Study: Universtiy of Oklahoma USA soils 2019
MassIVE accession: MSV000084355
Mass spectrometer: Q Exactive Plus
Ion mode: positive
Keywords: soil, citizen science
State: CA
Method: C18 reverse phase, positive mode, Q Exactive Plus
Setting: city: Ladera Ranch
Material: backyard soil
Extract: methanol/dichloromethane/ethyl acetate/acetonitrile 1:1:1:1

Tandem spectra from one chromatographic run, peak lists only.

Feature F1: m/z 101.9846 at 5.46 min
[56.9655,1000]
[70.0131,132]
[79.0184,486]
[88.0236,260]

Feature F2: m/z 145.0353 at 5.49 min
[60.9871,46]
[78.9975,64]
[97.0079,123]
[121.9662,64]
[122.0193,1000]
[145.0351,161]

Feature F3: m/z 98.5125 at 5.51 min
[56.9655,1000]

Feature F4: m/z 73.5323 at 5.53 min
[51.9301,92]
[56.0501,1000]
[57.0342,240]
[60.2074,94]
[60.6956,103]

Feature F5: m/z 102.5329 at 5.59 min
[56.9655,1000]
[70.0131,136]
[79.0184,435]
[88.0236,163]

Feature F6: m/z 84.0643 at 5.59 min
[56.0502,1000]

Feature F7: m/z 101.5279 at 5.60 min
[56.9655,1000]
[70.0131,154]
[79.0183,466]
[88.0235,161]

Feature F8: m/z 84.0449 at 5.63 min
[56.0502,213]
[84.0449,1000]

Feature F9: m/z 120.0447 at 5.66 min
[76.9979,54]
[92.0501,59]
[102.0917,1000]
[120.0443,106]

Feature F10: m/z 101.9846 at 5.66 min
[56.9655,1000]
[70.0131,121]
[79.0184,502]
[88.0236,237]

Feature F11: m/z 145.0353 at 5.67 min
[60.9871,42]
[62.9297,41]
[78.9975,65]
[97.0079,123]
[121.9662,93]
[122.0193,1000]
[145.0351,184]

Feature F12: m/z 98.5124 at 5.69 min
[56.9655,1000]

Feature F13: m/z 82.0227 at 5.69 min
[56.9655,1000]
[67.5104,74]
[71.3075,124]

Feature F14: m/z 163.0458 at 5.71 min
[80.9457,52]
[84.9603,47]
[105.0338,87]
[107.0856,52]
[116.9662,84]
[122.0193,75]
[138.0337,80]
[139.9820,167]
[140.0297,1000]
[163.0458,534]

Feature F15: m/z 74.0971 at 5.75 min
[56.0502,172]
[57.0342,87]
[57.0704,14]
[67.0853,9]
[71.0619,47]
[71.0656,11]
[74.0969,1000]

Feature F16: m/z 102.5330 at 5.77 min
[56.9655,1000]
[70.0131,128]
[79.0184,427]
[88.0234,165]

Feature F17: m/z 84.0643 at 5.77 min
[56.0501,1000]

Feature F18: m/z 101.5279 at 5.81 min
[56.9655,1000]
[70.0131,147]
[79.0183,471]
[88.0235,159]

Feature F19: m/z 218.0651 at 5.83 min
[53.0393,44]
[56.9655,170]
[95.0495,87]
[105.0338,1000]
[179.0013,77]
[197.0121,369]
[215.0224,103]

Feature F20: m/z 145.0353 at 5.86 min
[62.9297,47]
[78.9975,67]
[97.0079,126]
[121.9662,102]
[122.0193,1000]
[145.0351,200]

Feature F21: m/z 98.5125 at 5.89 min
[56.9655,1000]

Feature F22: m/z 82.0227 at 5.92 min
[53.2546,66]
[56.9655,1000]
[57.4486,65]
[62.7254,55]
[65.2423,58]
[67.5105,126]
[68.4109,65]
[71.5575,136]

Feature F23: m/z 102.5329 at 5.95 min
[56.9655,1000]
[70.0131,118]
[79.0184,424]
[88.0235,181]

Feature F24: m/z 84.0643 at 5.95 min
[56.0502,1000]
[64.0327,49]
[72.0647,57]

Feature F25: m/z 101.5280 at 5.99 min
[56.9655,1000]
[70.0131,138]
[79.0183,466]
[88.0235,163]

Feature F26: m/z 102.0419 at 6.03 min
[56.9655,1000]
[70.0132,140]
[79.0183,461]
[88.0236,188]

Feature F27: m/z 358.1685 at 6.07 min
[56.9654,65]
[263.1315,51]
[281.1420,53]
[317.1415,240]
[326.1472,180]
[335.1523,1000]
[337.6549,83]
[353.1631,211]
[358.1681,286]

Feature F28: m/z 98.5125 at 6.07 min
[56.9655,1000]

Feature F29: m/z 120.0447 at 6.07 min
[58.0655,49]
[63.0652,66]
[92.0498,64]
[102.0916,1000]
[120.0455,65]

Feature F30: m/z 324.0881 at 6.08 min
[56.9655,263]
[95.0495,375]
[151.0388,359]
[165.0204,57]
[169.0492,1000]
[171.0199,132]
[231.0303,184]
[232.9290,55]
[233.0268,41]
[240.0352,121]
[249.0423,58]
[282.9034,129]
[283.0611,203]
[292.0669,284]
[301.0714,543]
[310.0801,74]
[324.0902,125]
